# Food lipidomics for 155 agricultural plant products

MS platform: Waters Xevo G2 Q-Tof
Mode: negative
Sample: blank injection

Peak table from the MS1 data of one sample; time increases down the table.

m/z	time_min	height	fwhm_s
178.979	14.27	3.4e2	2
122.894	14.27	2.5e2	3
205.936	14.27	2.2e2	2
142.879	14.27	2.1e2	2
197.810	14.27	2.6e2	1
106.042	14.27	1.4e2	3
241.892	14.27	3.1e2	2
322.712	14.28	2.4e2	2
122.898	14.28	1.5e2	3
143.865	14.29	3.0e2	2
195.911	14.29	2.5e2	3
166.909	14.29	2.3e2	3
256.954	14.29	2.2e2	2
130.040	14.29	1.4e2	2
170.882	14.29	3.1e2	3
206.976	14.29	2.4e2	2
243.900	14.30	3.9e2	2
124.054	14.30	1.5e2	1
170.888	14.30	2.0e2	3
203.939	14.30	1.6e2	1
146.961	14.30	1.6e2	2
195.808	14.31	4.4e2	2
221.848	14.31	3.9e2	3
149.910	14.32	2.6e2	2
320.718	14.32	2.3e2	4
206.971	14.32	3.7e2	1
195.812	14.32	2.8e2	2
142.880	14.32	2.5e2	2
341.044	14.33	3.4e2	3
243.896	14.33	2.8e2	1
197.810	14.33	2.4e2	2
136.864	14.33	2.2e2	5
216.873	14.33	1.7e2	2
137.007	14.33	1.8e2	2
180.844	14.34	2.8e2	2
322.710	14.34	2.2e2	1
191.855	14.34	1.6e2	2
241.906	14.34	1.6e2	2
102.950	14.34	1.5e2	2
276.734	14.35	1.6e2	2
106.042	14.36	2.1e2	3
197.808	14.36	2.0e2	1
205.920	14.36	1.6e2	2
189.855	14.37	4.4e2	3
197.806	14.37	3.7e2	1
219.847	14.37	2.8e2	2
143.863	14.38	3.8e2	2
141.865	14.38	3.1e2	2
134.861	14.38	3.6e2	2
216.877	14.38	2.5e2	3
134.033	14.39	2.0e2	4
199.804	14.39	2.2e2	3
206.969	14.39	2.1e2	4
122.892	14.40	3.2e2	2
230.764	14.41	4.0e2	2
341.048	14.41	2.6e2	3
203.938	14.41	1.4e2	4
197.810	14.41	3.4e2	3
134.037	14.41	2.4e2	3
107.023	14.41	2.3e2	2
322.722	14.41	2.0e2	2
255.827	14.41	1.6e2	2
149.912	14.41	1.4e2	4
178.978	14.42	3.8e2	2
219.845	14.42	3.5e2	2
195.910	14.44	3.4e2	1
146.880	14.44	1.4e2	3
162.838	14.44	3.7e2	3
146.937	14.44	2.4e2	2
107.028	14.44	2.3e2	5
278.732	14.44	1.4e2	3
137.007	14.45	4.0e2	2
106.041	14.45	2.0e2	1
134.871	14.46	3.8e2	2
160.845	14.46	1.9e2	3
341.046	14.46	2.9e2	1
216.883	14.47	1.9e2	2
148.055	14.47	1.8e2	2
322.712	14.48	4.1e2	1
121.040	14.48	1.6e2	1
